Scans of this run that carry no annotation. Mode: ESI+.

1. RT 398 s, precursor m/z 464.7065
[
• 62.929 → 156
• 67.053 → 168
• 69.069 → 172
• 71.048 → 99
• 71.085 → 246
• 73.028 → 154
• 77.038 → 115
• 79.054 → 91
• 81.069 → 172
• 83.085 → 140
• 85.100 → 94
• 87.044 → 140
• 89.059 → 1000
• 91.053 → 107
• 95.085 → 172
• 109.100 → 90
• 133.085 → 197
• 283.262 → 152
]

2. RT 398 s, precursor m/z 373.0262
[
• 62.928 → 135
• 67.053 → 174
• 69.069 → 146
• 70.065 → 101
• 71.049 → 134
• 71.085 → 284
• 73.028 → 169
• 77.038 → 110
• 79.054 → 97
• 81.069 → 131
• 83.085 → 109
• 85.100 → 110
• 87.043 → 108
• 89.059 → 1000
• 93.069 → 96
• 95.085 → 148
• 133.085 → 203
• 283.262 → 165
]

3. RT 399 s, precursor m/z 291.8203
[
• 62.929 → 113
• 67.053 → 144
• 69.069 → 165
• 70.065 → 85
• 71.049 → 92
• 71.085 → 202
• 73.028 → 136
• 77.038 → 73
• 81.069 → 156
• 83.085 → 91
• 85.100 → 75
• 87.043 → 113
• 89.059 → 1000
• 91.054 → 89
• 95.085 → 136
• 109.100 → 94
• 133.085 → 173
• 283.262 → 143
]

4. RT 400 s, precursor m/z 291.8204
[
• 62.928 → 114
• 67.054 → 130
• 69.069 → 121
• 70.065 → 94
• 71.049 → 85
• 71.085 → 207
• 73.028 → 162
• 77.038 → 87
• 81.069 → 145
• 83.085 → 110
• 85.101 → 89
• 87.043 → 122
• 89.059 → 1000
• 91.054 → 75
• 95.084 → 109
• 109.100 → 92
• 133.085 → 172
• 283.261 → 123
]

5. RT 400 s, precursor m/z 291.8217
[
• 62.928 → 116
• 67.054 → 139
• 69.069 → 138
• 71.048 → 94
• 71.085 → 197
• 73.028 → 148
• 77.038 → 80
• 81.069 → 120
• 83.085 → 93
• 85.100 → 108
• 87.043 → 119
• 89.059 → 1000
• 91.054 → 77
• 93.069 → 70
• 95.085 → 119
• 109.100 → 76
• 133.085 → 181
• 283.262 → 115
]

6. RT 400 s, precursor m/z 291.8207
[
• 62.928 → 144
• 67.053 → 127
• 69.069 → 191
• 70.065 → 89
• 71.049 → 91
• 71.085 → 198
• 73.028 → 126
• 77.038 → 82
• 81.069 → 143
• 83.085 → 86
• 85.100 → 90
• 87.043 → 92
• 89.059 → 1000
• 91.053 → 73
• 95.084 → 114
• 109.100 → 81
• 133.085 → 192
• 283.262 → 129
]

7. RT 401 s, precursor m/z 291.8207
[
• 62.928 → 101
• 67.053 → 144
• 69.069 → 123
• 70.065 → 76
• 71.049 → 77
• 71.085 → 172
• 73.028 → 133
• 77.038 → 81
• 79.053 → 66
• 81.069 → 120
• 83.085 → 89
• 85.100 → 67
• 87.043 → 103
• 89.059 → 1000
• 91.053 → 65
• 95.084 → 108
• 133.085 → 149
• 283.261 → 114
]

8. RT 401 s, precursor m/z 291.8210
[
• 62.928 → 112
• 67.054 → 115
• 69.069 → 137
• 70.065 → 104
• 71.048 → 69
• 71.085 → 209
• 73.028 → 112
• 77.038 → 73
• 81.069 → 125
• 83.085 → 89
• 85.101 → 90
• 87.043 → 117
• 89.059 → 1000
• 91.053 → 71
• 95.085 → 114
• 109.100 → 67
• 133.085 → 173
• 283.261 → 117
]

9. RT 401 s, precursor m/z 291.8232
[
• 62.928 → 82
• 67.053 → 106
• 69.069 → 123
• 71.049 → 63
• 71.085 → 203
• 73.028 → 97
• 77.038 → 58
• 79.054 → 66
• 81.069 → 131
• 83.084 → 70
• 85.100 → 81
• 87.043 → 92
• 89.059 → 1000
• 91.053 → 61
• 95.085 → 128
• 109.100 → 69
• 133.085 → 157
• 283.261 → 104
]

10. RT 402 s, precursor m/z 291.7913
[
• 60.038 → 66
• 62.922 → 135
• 67.047 → 179
• 69.062 → 128
• 71.041 → 89
• 71.078 → 230
• 73.021 → 99
• 77.030 → 80
• 81.061 → 131
• 83.076 → 72
• 85.092 → 92
• 87.034 → 108
• 89.050 → 1000
• 91.045 → 76
• 95.075 → 126
• 109.089 → 76
• 133.072 → 142
• 283.234 → 117
]

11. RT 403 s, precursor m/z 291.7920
[
• 62.922 → 144
• 67.047 → 147
• 69.062 → 180
• 71.042 → 83
• 71.078 → 227
• 73.020 → 112
• 77.030 → 95
• 79.046 → 77
• 81.061 → 146
• 83.077 → 108
• 85.093 → 100
• 87.035 → 132
• 89.050 → 1000
• 91.045 → 98
• 95.075 → 162
• 109.089 → 101
• 133.072 → 152
• 283.234 → 161
]

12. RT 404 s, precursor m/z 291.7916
[
• 62.922 → 127
• 67.047 → 169
• 69.062 → 146
• 70.058 → 114
• 71.041 → 83
• 71.078 → 257
• 73.020 → 102
• 77.030 → 93
• 81.061 → 136
• 83.077 → 132
• 85.092 → 101
• 87.034 → 111
• 89.050 → 1000
• 91.044 → 106
• 95.075 → 158
• 109.089 → 116
• 133.072 → 150
• 283.233 → 155
]

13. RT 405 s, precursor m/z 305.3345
[
• 62.928 → 153
• 67.053 → 154
• 69.069 → 184
• 70.064 → 93
• 71.048 → 97
• 71.085 → 224
• 73.028 → 119
• 77.038 → 102
• 81.069 → 150
• 83.085 → 103
• 85.100 → 131
• 87.043 → 113
• 89.059 → 1000
• 91.053 → 101
• 95.085 → 167
• 109.100 → 105
• 133.085 → 166
• 283.262 → 164
]

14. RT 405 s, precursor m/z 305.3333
[
• 62.928 → 170
• 67.054 → 172
• 69.069 → 214
• 70.065 → 111
• 71.048 → 89
• 71.085 → 263
• 73.028 → 140
• 77.038 → 107
• 81.069 → 184
• 83.085 → 141
• 85.100 → 129
• 87.043 → 151
• 89.059 → 1000
• 91.053 → 96
• 95.085 → 207
• 109.100 → 126
• 133.085 → 172
• 283.262 → 181
]

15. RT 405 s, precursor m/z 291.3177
[
• 62.928 → 153
• 67.054 → 164
• 69.069 → 193
• 70.064 → 107
• 71.085 → 284
• 73.028 → 115
• 77.038 → 93
• 81.069 → 157
• 83.085 → 115
• 85.100 → 137
• 87.044 → 135
• 89.059 → 1000
• 91.053 → 96
• 93.069 → 80
• 95.085 → 148
• 109.100 → 87
• 133.085 → 175
• 283.261 → 217
]

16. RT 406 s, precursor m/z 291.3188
[
• 62.928 → 180
• 67.053 → 145
• 69.069 → 185
• 70.065 → 115
• 71.049 → 118
• 71.085 → 305
• 73.028 → 147
• 77.038 → 119
• 81.069 → 182
• 83.084 → 122
• 85.100 → 141
• 87.043 → 146
• 89.059 → 1000
• 91.053 → 108
• 95.084 → 199
• 109.100 → 125
• 133.085 → 208
• 283.262 → 209
]

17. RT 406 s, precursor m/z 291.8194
[
• 62.928 → 183
• 67.054 → 203
• 69.069 → 169
• 70.064 → 110
• 71.049 → 132
• 71.085 → 285
• 73.027 → 122
• 77.038 → 107
• 81.069 → 163
• 83.085 → 127
• 85.100 → 111
• 87.043 → 135
• 89.059 → 1000
• 91.054 → 104
• 95.085 → 182
• 109.100 → 126
• 133.085 → 128
• 283.262 → 229
]

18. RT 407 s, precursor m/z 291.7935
[
• 62.922 → 174
• 67.047 → 151
• 69.063 → 166
• 71.042 → 105
• 71.078 → 303
• 73.021 → 119
• 77.031 → 109
• 81.061 → 160
• 83.077 → 107
• 85.092 → 131
• 87.035 → 99
• 89.050 → 1000
• 91.045 → 131
• 93.060 → 110
• 95.076 → 151
• 109.090 → 118
• 133.073 → 166
• 283.234 → 204
]

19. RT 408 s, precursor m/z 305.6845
[
• 62.928 → 197
• 67.054 → 210
• 69.069 → 241
• 70.065 → 153
• 71.048 → 143
• 71.085 → 321
• 73.028 → 131
• 77.038 → 132
• 81.069 → 194
• 83.085 → 143
• 85.101 → 171
• 87.044 → 153
• 89.059 → 1000
• 91.054 → 140
• 95.085 → 218
• 109.100 → 146
• 133.086 → 202
• 283.262 → 257
]

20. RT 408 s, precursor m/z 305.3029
[
• 62.922 → 218
• 64.920 → 139
• 67.047 → 243
• 69.062 → 230
• 70.058 → 172
• 71.078 → 383
• 73.021 → 140
• 79.046 → 121
• 81.061 → 228
• 83.076 → 180
• 85.092 → 173
• 87.034 → 165
• 89.050 → 1000
• 91.045 → 124
• 95.075 → 211
• 109.089 → 159
• 133.072 → 192
• 283.234 → 303
]

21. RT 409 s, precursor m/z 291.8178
[
• 60.044 → 119
• 62.928 → 290
• 67.054 → 249
• 69.069 → 234
• 70.064 → 127
• 71.085 → 364
• 73.027 → 139
• 77.038 → 159
• 81.069 → 228
• 83.084 → 203
• 85.100 → 175
• 87.043 → 179
• 89.059 → 1000
• 91.054 → 119
• 95.085 → 232
• 109.100 → 156
• 133.085 → 189
• 283.261 → 264
]

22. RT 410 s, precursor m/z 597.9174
[
• 62.928 → 234
• 67.054 → 214
• 69.069 → 244
• 71.085 → 420
• 73.028 → 146
• 81.069 → 247
• 83.084 → 216
• 85.100 → 224
• 87.043 → 177
• 89.059 → 1000
• 91.054 → 157
• 93.069 → 151
• 95.085 → 264
• 97.100 → 149
• 109.100 → 194
• 133.085 → 205
• 283.262 → 291
• 311.293 → 187
]

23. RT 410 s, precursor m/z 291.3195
[
• 62.928 → 306
• 67.053 → 232
• 69.069 → 267
• 70.064 → 174
• 71.085 → 349
• 73.028 → 151
• 77.038 → 195
• 81.069 → 266
• 83.085 → 184
• 85.100 → 172
• 87.043 → 141
• 89.059 → 1000
• 91.053 → 197
• 93.068 → 141
• 95.085 → 216
• 109.100 → 185
• 133.085 → 185
• 283.261 → 320
]

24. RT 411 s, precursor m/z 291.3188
[
• 62.928 → 302
• 67.053 → 286
• 69.069 → 306
• 70.065 → 175
• 71.049 → 149
• 71.085 → 429
• 73.028 → 154
• 77.038 → 189
• 79.053 → 148
• 81.069 → 265
• 83.084 → 197
• 85.100 → 191
• 89.059 → 1000
• 91.053 → 244
• 95.084 → 279
• 109.100 → 139
• 133.084 → 192
• 283.261 → 322
]

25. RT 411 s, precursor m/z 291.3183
[
• 62.928 → 258
• 67.054 → 274
• 69.069 → 280
• 70.065 → 205
• 71.085 → 439
• 73.028 → 156
• 77.038 → 187
• 81.069 → 293
• 83.085 → 176
• 85.100 → 211
• 87.043 → 187
• 89.059 → 1000
• 91.054 → 177
• 93.069 → 157
• 95.084 → 238
• 109.100 → 217
• 133.085 → 204
• 283.261 → 363
]

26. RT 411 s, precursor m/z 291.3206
[
• 62.928 → 284
• 67.053 → 340
• 69.069 → 323
• 70.065 → 140
• 71.085 → 394
• 73.028 → 149
• 77.038 → 225
• 79.053 → 211
• 81.069 → 281
• 83.084 → 205
• 85.100 → 200
• 87.044 → 150
• 89.059 → 1000
• 91.053 → 174
• 95.085 → 288
• 109.100 → 177
• 133.085 → 161
• 283.261 → 262
]

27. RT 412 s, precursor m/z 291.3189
[
• 60.080 → 153
• 62.928 → 238
• 67.053 → 331
• 69.069 → 280
• 70.065 → 197
• 71.084 → 457
• 77.038 → 213
• 79.054 → 199
• 81.069 → 243
• 85.100 → 218
• 87.044 → 216
• 89.059 → 1000
• 91.054 → 193
• 95.085 → 270
• 107.084 → 140
• 109.099 → 170
• 133.085 → 166
• 283.262 → 339
]

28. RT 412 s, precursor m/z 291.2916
[
• 62.923 → 283
• 67.047 → 313
• 69.063 → 266
• 70.059 → 181
• 71.041 → 159
• 71.078 → 462
• 77.031 → 223
• 79.046 → 179
• 81.061 → 244
• 83.077 → 166
• 85.092 → 210
• 87.035 → 146
• 89.051 → 1000
• 91.045 → 214
• 95.076 → 277
• 109.090 → 178
• 133.074 → 177
• 283.235 → 392
]

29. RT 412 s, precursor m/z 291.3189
[
• 62.928 → 299
• 67.053 → 389
• 69.069 → 274
• 70.065 → 226
• 71.049 → 183
• 71.085 → 494
• 73.027 → 160
• 77.038 → 280
• 79.054 → 190
• 81.069 → 305
• 83.085 → 183
• 85.100 → 168
• 87.043 → 214
• 89.059 → 1000
• 91.053 → 193
• 95.085 → 298
• 133.086 → 187
• 283.261 → 372
]

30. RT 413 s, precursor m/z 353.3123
[
• 62.923 → 285
• 67.048 → 340
• 69.063 → 281
• 70.058 → 169
• 71.078 → 400
• 73.021 → 205
• 77.031 → 190
• 79.046 → 163
• 81.062 → 295
• 83.077 → 207
• 85.092 → 196
• 87.035 → 214
• 89.051 → 1000
• 91.045 → 241
• 95.076 → 296
• 109.090 → 178
• 133.073 → 184
• 283.236 → 370
]

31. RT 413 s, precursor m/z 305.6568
[
• 62.923 → 261
• 67.048 → 348
• 69.063 → 320
• 70.059 → 168
• 71.079 → 408
• 73.021 → 163
• 77.031 → 200
• 79.046 → 172
• 81.062 → 261
• 83.077 → 214
• 85.093 → 233
• 87.035 → 160
• 89.051 → 1000
• 91.045 → 223
• 95.077 → 286
• 109.090 → 169
• 133.073 → 198
• 283.237 → 323
]

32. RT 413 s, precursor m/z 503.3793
[
• 62.928 → 295
• 67.054 → 321
• 69.069 → 318
• 70.064 → 203
• 71.085 → 480
• 73.028 → 241
• 77.038 → 252
• 79.054 → 264
• 81.069 → 302
• 83.085 → 204
• 85.100 → 189
• 87.043 → 181
• 89.059 → 1000
• 91.053 → 241
• 95.085 → 279
• 109.100 → 194
• 133.086 → 187
• 283.261 → 359
]

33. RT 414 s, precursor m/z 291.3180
[
• 62.928 → 243
• 67.053 → 337
• 69.069 → 340
• 71.048 → 165
• 71.085 → 433
• 73.028 → 161
• 77.038 → 151
• 81.069 → 284
• 83.085 → 203
• 85.100 → 182
• 87.043 → 190
• 89.059 → 1000
• 91.053 → 184
• 93.069 → 155
• 95.084 → 224
• 109.100 → 168
• 133.085 → 188
• 283.261 → 320
]

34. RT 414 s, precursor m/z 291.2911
[
• 62.923 → 334
• 67.047 → 308
• 69.063 → 285
• 70.058 → 163
• 71.078 → 477
• 73.021 → 203
• 77.031 → 173
• 79.046 → 166
• 81.061 → 311
• 83.077 → 237
• 85.092 → 212
• 87.035 → 182
• 89.050 → 1000
• 91.045 → 216
• 95.076 → 276
• 109.089 → 177
• 133.073 → 186
• 283.235 → 378
]

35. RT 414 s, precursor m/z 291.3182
[
• 62.928 → 243
• 67.053 → 283
• 69.069 → 257
• 70.064 → 194
• 71.048 → 148
• 71.085 → 410
• 77.038 → 179
• 79.053 → 148
• 81.069 → 246
• 83.085 → 182
• 85.100 → 189
• 87.043 → 160
• 89.059 → 1000
• 91.053 → 156
• 95.085 → 283
• 109.100 → 140
• 133.086 → 152
• 283.261 → 314
]

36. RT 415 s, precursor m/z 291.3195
[
• 62.928 → 340
• 67.054 → 300
• 69.069 → 238
• 70.064 → 196
• 71.049 → 159
• 71.085 → 401
• 73.028 → 190
• 79.053 → 158
• 81.069 → 309
• 83.085 → 221
• 85.100 → 217
• 87.043 → 191
• 89.059 → 1000
• 91.053 → 212
• 95.085 → 285
• 109.100 → 189
• 133.085 → 202
• 283.262 → 372
]

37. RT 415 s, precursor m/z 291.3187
[
• 60.043 → 200
• 62.928 → 330
• 67.054 → 275
• 69.069 → 265
• 70.065 → 186
• 71.085 → 535
• 73.027 → 177
• 77.038 → 217
• 81.069 → 310
• 83.085 → 217
• 85.101 → 178
• 87.043 → 185
• 89.059 → 1000
• 91.054 → 189
• 95.084 → 220
• 109.101 → 153
• 133.085 → 185
• 283.262 → 396
]

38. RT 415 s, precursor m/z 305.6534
[
• 60.037 → 219
• 62.922 → 304
• 67.047 → 348
• 69.062 → 390
• 70.058 → 216
• 71.078 → 495
• 73.020 → 207
• 77.030 → 230
• 81.061 → 328
• 83.076 → 233
• 85.092 → 189
• 87.035 → 190
• 89.050 → 1000
• 91.044 → 245
• 95.075 → 355
• 109.089 → 192
• 133.072 → 242
• 283.233 → 400
]

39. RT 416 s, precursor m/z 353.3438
[
• 60.044 → 265
• 62.928 → 316
• 67.053 → 336
• 69.069 → 279
• 70.065 → 208
• 71.049 → 178
• 71.085 → 445
• 73.028 → 170
• 81.069 → 283
• 83.084 → 262
• 85.100 → 220
• 87.043 → 188
• 89.059 → 1000
• 95.085 → 304
• 109.100 → 229
• 133.085 → 193
• 283.261 → 341
• 311.292 → 169
]

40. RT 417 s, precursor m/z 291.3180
[
• 60.044 → 838
• 62.928 → 316
• 67.054 → 315
• 69.069 → 357
• 70.065 → 226
• 71.049 → 187
• 71.085 → 473
• 77.038 → 232
• 79.054 → 188
• 81.069 → 292
• 83.085 → 231
• 87.044 → 204
• 89.059 → 1000
• 91.053 → 222
• 95.085 → 302
• 109.100 → 225
• 133.084 → 214
• 283.262 → 451
]

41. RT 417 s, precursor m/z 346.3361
[
• 60.044 → 717
• 62.928 → 291
• 67.053 → 271
• 69.069 → 283
• 70.065 → 181
• 71.048 → 172
• 71.085 → 439
• 73.028 → 204
• 81.069 → 281
• 83.085 → 210
• 85.101 → 198
• 87.043 → 164
• 89.059 → 1000
• 91.054 → 217
• 95.085 → 257
• 133.085 → 199
• 283.262 → 343
• 311.293 → 171
]

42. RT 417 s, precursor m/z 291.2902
[
• 60.038 → 757
• 62.922 → 343
• 67.047 → 297
• 69.062 → 303
• 70.057 → 276
• 71.078 → 519
• 73.021 → 189
• 77.030 → 251
• 81.061 → 337
• 83.077 → 254
• 87.035 → 209
• 89.050 → 1000
• 91.044 → 188
• 93.059 → 193
• 95.075 → 286
• 109.089 → 228
• 133.072 → 239
• 283.234 → 470
]

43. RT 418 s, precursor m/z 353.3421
[
• 60.044 → 661
• 62.928 → 369
• 67.054 → 288
• 69.070 → 397
• 70.065 → 180
• 71.048 → 215
• 71.085 → 459
• 73.028 → 187
• 77.038 → 163
• 81.069 → 354
• 83.085 → 234
• 87.043 → 236
• 89.059 → 1000
• 95.084 → 327
• 109.100 → 193
• 133.085 → 208
• 283.261 → 402
• 311.292 → 161
]

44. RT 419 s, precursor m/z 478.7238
[
• 60.044 → 489
• 62.928 → 299
• 67.053 → 334
• 69.069 → 378
• 70.065 → 209
• 71.048 → 230
• 71.085 → 495
• 77.038 → 282
• 81.070 → 381
• 83.085 → 269
• 85.100 → 217
• 87.044 → 203
• 89.059 → 1000
• 91.053 → 227
• 95.085 → 385
• 109.100 → 240
• 133.084 → 212
• 283.262 → 428
]

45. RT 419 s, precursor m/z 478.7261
[
• 60.044 → 429
• 62.929 → 299
• 67.054 → 402
• 69.069 → 312
• 70.065 → 208
• 71.049 → 227
• 71.085 → 440
• 79.054 → 202
• 81.069 → 418
• 83.085 → 231
• 87.043 → 205
• 89.059 → 1000
• 91.054 → 212
• 95.084 → 405
• 109.100 → 234
• 133.086 → 232
• 197.079 → 216
• 283.262 → 333
]

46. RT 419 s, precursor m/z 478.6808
[
• 60.038 → 286
• 62.922 → 290
• 67.047 → 303
• 69.063 → 324
• 70.058 → 169
• 71.041 → 254
• 71.078 → 398
• 77.030 → 199
• 81.062 → 362
• 83.077 → 185
• 85.092 → 188
• 89.050 → 1000
• 91.045 → 155
• 95.075 → 352
• 109.090 → 167
• 133.074 → 215
• 197.060 → 164
• 283.234 → 379
]

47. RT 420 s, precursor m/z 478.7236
[
• 60.044 → 273
• 62.928 → 292
• 67.053 → 370
• 69.069 → 277
• 70.065 → 199
• 71.049 → 197
• 71.085 → 422
• 77.038 → 238
• 79.053 → 209
• 81.069 → 351
• 83.085 → 211
• 87.044 → 183
• 89.059 → 1000
• 91.053 → 192
• 95.085 → 286
• 109.100 → 226
• 133.086 → 237
• 283.261 → 388
]

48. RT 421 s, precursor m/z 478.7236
[
• 60.044 → 269
• 62.928 → 364
• 67.054 → 361
• 69.069 → 297
• 70.065 → 201
• 71.049 → 253
• 71.085 → 413
• 77.038 → 214
• 79.053 → 184
• 81.069 → 333
• 87.043 → 232
• 89.059 → 1000
• 91.054 → 208
• 95.085 → 308
• 109.100 → 215
• 133.086 → 210
• 197.079 → 203
• 283.263 → 344
]

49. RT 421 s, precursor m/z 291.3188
[
• 60.044 → 228
• 62.928 → 302
• 67.054 → 294
• 69.069 → 343
• 70.065 → 181
• 71.049 → 253
• 71.085 → 421
• 77.038 → 196
• 79.054 → 172
• 81.069 → 350
• 83.085 → 226
• 85.100 → 203
• 87.043 → 190
• 89.059 → 1000
• 95.085 → 325
• 109.100 → 241
• 133.086 → 171
• 283.262 → 366
]

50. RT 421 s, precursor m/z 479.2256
[
• 60.044 → 216
• 62.928 → 367
• 67.053 → 370
• 69.069 → 343
• 70.065 → 205
• 71.049 → 324
• 71.085 → 468
• 77.038 → 218
• 81.069 → 282
• 83.085 → 196
• 85.100 → 214
• 87.044 → 264
• 89.059 → 1000
• 95.085 → 328
• 109.101 → 225
• 133.086 → 207
• 197.079 → 227
• 283.261 → 429
]

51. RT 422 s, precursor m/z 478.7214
[
• 60.044 → 225
• 62.928 → 327
• 67.053 → 377
• 69.069 → 273
• 70.066 → 191
• 71.049 → 269
• 71.085 → 459
• 77.037 → 195
• 81.069 → 404
• 83.085 → 279
• 85.100 → 195
• 87.044 → 203
• 89.059 → 1000
• 91.054 → 223
• 95.085 → 350
• 109.100 → 180
• 133.086 → 214
• 283.262 → 341
]

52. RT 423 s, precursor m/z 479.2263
[
• 60.044 → 266
• 62.928 → 278
• 64.926 → 191
• 67.053 → 337
• 69.069 → 329
• 70.065 → 243
• 71.048 → 335
• 71.085 → 469
• 73.028 → 199
• 77.038 → 200
• 81.069 → 307
• 83.085 → 212
• 85.100 → 229
• 89.059 → 1000
• 93.069 → 227
• 95.084 → 327
• 109.100 → 245
• 283.262 → 362
]

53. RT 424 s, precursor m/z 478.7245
[
• 60.044 → 243
• 62.928 → 390
• 67.054 → 455
• 69.069 → 450
• 70.065 → 271
• 71.048 → 360
• 71.085 → 532
• 77.038 → 217
• 81.069 → 365
• 83.085 → 292
• 89.059 → 1000
• 91.054 → 399
• 93.068 → 217
• 95.084 → 402
• 109.100 → 276
• 133.086 → 244
• 283.262 → 490
• 311.293 → 219
]

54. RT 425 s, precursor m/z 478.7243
[
• 60.044 → 267
• 62.928 → 402
• 67.053 → 313
• 69.069 → 426
• 70.065 → 230
• 71.049 → 338
• 71.085 → 503
• 77.038 → 259
• 81.069 → 324
• 83.085 → 245
• 85.100 → 250
• 87.043 → 200
• 89.059 → 1000
• 91.054 → 352
• 95.084 → 310
• 109.100 → 227
• 133.085 → 216
• 283.262 → 359
]

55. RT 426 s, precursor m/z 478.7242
[
• 60.044 → 236
• 62.928 → 357
• 67.054 → 357
• 69.069 → 354
• 70.065 → 211
• 71.049 → 306
• 71.085 → 435
• 77.037 → 226
• 81.069 → 403
• 83.085 → 297
• 87.044 → 213
• 89.059 → 1000
• 91.054 → 335
• 95.085 → 263
• 109.100 → 232
• 133.086 → 273
• 197.079 → 214
• 283.261 → 380
]

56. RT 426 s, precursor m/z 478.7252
[
• 60.044 → 264
• 62.928 → 338
• 67.054 → 388
• 69.069 → 337
• 71.049 → 259
• 71.085 → 510
• 73.028 → 228
• 81.069 → 320
• 83.085 → 275
• 85.101 → 201
• 87.043 → 218
• 89.059 → 1000
• 91.053 → 245
• 95.084 → 325
• 109.100 → 223
• 133.085 → 242
• 283.261 → 386
• 311.293 → 227
]

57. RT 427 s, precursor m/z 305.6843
[
• 60.044 → 238
• 62.928 → 298
• 67.053 → 325
• 69.069 → 381
• 70.064 → 241
• 71.049 → 239
• 71.085 → 444
• 73.028 → 187
• 77.038 → 216
• 81.069 → 354
• 83.085 → 197
• 87.043 → 195
• 89.059 → 1000
• 91.053 → 207
• 95.085 → 325
• 109.100 → 236
• 197.079 → 197
• 283.261 → 374
]

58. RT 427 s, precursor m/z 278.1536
[
• 60.044 → 246
• 62.928 → 402
• 64.926 → 196
• 67.054 → 400
• 69.069 → 409
• 70.065 → 226
• 71.048 → 290
• 71.085 → 433
• 77.038 → 236
• 79.053 → 224
• 81.069 → 366
• 83.084 → 285
• 85.100 → 199
• 87.043 → 219
• 89.059 → 1000
• 91.053 → 233
• 95.084 → 418
• 109.100 → 236
]

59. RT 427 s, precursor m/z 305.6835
[
• 60.044 → 222
• 62.928 → 393
• 67.053 → 410
• 69.069 → 404
• 70.065 → 273
• 71.048 → 265
• 71.085 → 437
• 73.027 → 224
• 79.054 → 212
• 81.069 → 338
• 83.085 → 306
• 87.043 → 197
• 89.059 → 1000
• 91.054 → 248
• 93.069 → 185
• 95.085 → 441
• 133.086 → 221
• 283.261 → 411
]

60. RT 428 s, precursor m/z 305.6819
[
• 62.928 → 379
• 64.927 → 215
• 67.054 → 300
• 69.069 → 369
• 70.064 → 237
• 71.049 → 240
• 71.085 → 433
• 77.038 → 241
• 81.070 → 362
• 83.085 → 253
• 85.100 → 246
• 87.043 → 223
• 89.059 → 1000
• 91.054 → 201
• 95.084 → 415
• 109.100 → 205
• 133.086 → 236
• 283.261 → 345
]

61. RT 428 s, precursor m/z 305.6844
[
• 60.044 → 249
• 62.928 → 334
• 67.053 → 352
• 69.069 → 257
• 70.065 → 221
• 71.048 → 261
• 71.085 → 426
• 77.037 → 172
• 79.053 → 166
• 81.069 → 328
• 83.085 → 235
• 85.100 → 192
• 87.043 → 223
• 89.059 → 1000
• 95.085 → 311
• 109.100 → 257
• 133.085 → 219
• 283.262 → 252
]

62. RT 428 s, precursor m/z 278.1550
[
• 62.929 → 422
• 64.927 → 208
• 67.053 → 390
• 69.069 → 357
• 70.065 → 216
• 71.049 → 245
• 71.085 → 454
• 73.027 → 235
• 77.038 → 221
• 79.054 → 204
• 81.069 → 333
• 83.084 → 240
• 85.100 → 218
• 87.043 → 268
• 89.059 → 1000
• 95.085 → 290
• 109.100 → 201
• 133.085 → 205
]

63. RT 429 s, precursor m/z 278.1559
[
• 62.928 → 445
• 67.053 → 308
• 69.069 → 379
• 70.065 → 190
• 71.049 → 222
• 71.085 → 459
• 77.038 → 223
• 79.053 → 231
• 81.069 → 370
• 83.085 → 223
• 85.101 → 198
• 87.043 → 263
• 89.059 → 1000
• 91.054 → 235
• 93.069 → 198
• 95.084 → 285
• 109.100 → 213
• 133.086 → 212
]

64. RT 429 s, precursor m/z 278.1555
[
• 62.928 → 530
• 67.053 → 429
• 69.069 → 379
• 70.065 → 233
• 71.048 → 225
• 71.085 → 433
• 73.028 → 205
• 77.038 → 219
• 81.069 → 328
• 83.085 → 244
• 85.100 → 240
• 87.043 → 212
• 89.059 → 1000
• 91.054 → 296
• 93.068 → 230
• 95.085 → 299
• 109.100 → 254
• 133.085 → 242
]

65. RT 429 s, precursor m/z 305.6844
[
• 62.928 → 542
• 64.926 → 244
• 67.054 → 332
• 69.069 → 408
• 70.065 → 242
• 71.048 → 257
• 71.085 → 469
• 73.027 → 203
• 77.038 → 210
• 81.069 → 301
• 83.085 → 238
• 87.044 → 249
• 89.059 → 1000
• 91.054 → 250
• 95.084 → 325
• 109.100 → 216
• 133.086 → 256
• 283.261 → 427
]

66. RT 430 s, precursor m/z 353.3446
[
• 62.928 → 386
• 67.054 → 412
• 69.069 → 313
• 70.065 → 246
• 71.048 → 216
• 71.085 → 457
• 73.027 → 235
• 77.038 → 240
• 81.069 → 424
• 83.085 → 353
• 85.100 → 208
• 87.043 → 245
• 89.059 → 1000
• 91.053 → 260
• 95.085 → 366
• 109.100 → 236
• 133.087 → 213
• 283.261 → 438
]

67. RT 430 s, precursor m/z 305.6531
[
• 62.922 → 359
• 67.047 → 458
• 69.063 → 351
• 70.058 → 223
• 71.041 → 245
• 71.078 → 450
• 77.030 → 235
• 79.046 → 219
• 81.061 → 367
• 83.076 → 331
• 87.034 → 213
• 89.050 → 1000
• 91.045 → 228
• 95.075 → 336
• 97.091 → 207
• 109.089 → 234
• 133.073 → 204
• 283.233 → 403
]

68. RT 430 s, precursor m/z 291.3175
[
• 62.928 → 449
• 67.054 → 499
• 69.069 → 467
• 70.065 → 284
• 71.049 → 300
• 71.085 → 502
• 77.038 → 288
• 79.053 → 236
• 81.069 → 435
• 83.085 → 318
• 85.100 → 235
• 87.043 → 263
• 89.059 → 1000
• 91.053 → 357
• 95.085 → 488
• 109.099 → 269
• 133.086 → 257
• 283.261 → 445
]

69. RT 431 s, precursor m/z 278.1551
[
• 60.044 → 183
• 62.928 → 379
• 67.054 → 445
• 69.070 → 456
• 70.065 → 208
• 71.048 → 285
• 71.085 → 490
• 77.037 → 216
• 81.069 → 402
• 83.085 → 308
• 85.100 → 200
• 87.043 → 318
• 89.059 → 1000
• 91.053 → 297
• 93.069 → 192
• 95.084 → 396
• 109.100 → 323
• 133.085 → 215
]

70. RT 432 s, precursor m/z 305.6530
[
• 62.922 → 347
• 67.047 → 448
• 69.063 → 443
• 71.078 → 488
• 77.030 → 292
• 79.046 → 225
• 81.061 → 396
• 83.077 → 342
• 85.092 → 241
• 87.035 → 225
• 89.050 → 1000
• 91.044 → 243
• 93.060 → 228
• 95.075 → 480
• 97.090 → 224
• 109.089 → 292
• 133.072 → 237
• 283.233 → 377
]

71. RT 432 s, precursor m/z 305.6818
[
• 62.928 → 372
• 67.054 → 504
• 69.069 → 525
• 70.065 → 255
• 71.048 → 233
• 71.085 → 524
• 77.038 → 243
• 79.053 → 214
• 81.069 → 320
• 83.085 → 315
• 85.100 → 226
• 87.043 → 220
• 89.059 → 1000
• 91.053 → 252
• 93.069 → 242
• 95.085 → 448
• 109.100 → 284
• 283.262 → 406
]

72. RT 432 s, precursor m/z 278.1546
[
• 62.928 → 411
• 67.054 → 527
• 69.070 → 433
• 71.048 → 241
• 71.085 → 530
• 73.028 → 223
• 77.037 → 224
• 79.053 → 225
• 81.069 → 415
• 83.085 → 326
• 85.101 → 241
• 87.043 → 254
• 89.059 → 1000
• 91.053 → 304
• 93.069 → 220
• 95.084 → 423
• 109.100 → 322
• 133.086 → 261
]

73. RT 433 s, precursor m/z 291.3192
[
• 62.928 → 417
• 67.054 → 517
• 69.070 → 532
• 70.065 → 269
• 71.048 → 241
• 71.085 → 508
• 73.027 → 204
• 77.038 → 228
• 81.069 → 402
• 83.084 → 331
• 87.043 → 298
• 89.059 → 1000
• 91.054 → 252
• 93.069 → 214
• 95.084 → 408
• 109.100 → 295
• 133.085 → 237
• 283.262 → 470
]

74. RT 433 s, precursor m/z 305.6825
[
• 62.928 → 360
• 67.053 → 387
• 69.069 → 441
• 71.048 → 211
• 71.085 → 449
• 77.038 → 212
• 79.053 → 161
• 81.069 → 477
• 83.085 → 265
• 85.100 → 245
• 87.043 → 223
• 89.059 → 1000
• 91.053 → 236
• 93.069 → 187
• 95.085 → 480
• 109.100 → 353
• 133.086 → 235
• 283.262 → 324
]

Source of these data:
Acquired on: 6540 Q-TOF LC/MS
Preparation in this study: Purified toxin standards analysed by reverse-phase LC-MS/MS on an Agilent 6540 Q-TOF.
Run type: standard
Material: azaspiracid AZA-26
Project: MetaboLights MTBLS599 - GNPS Marine toxins spectral database for dereplication purpose
Keywords: GNPS Metabolomics MetaboLights
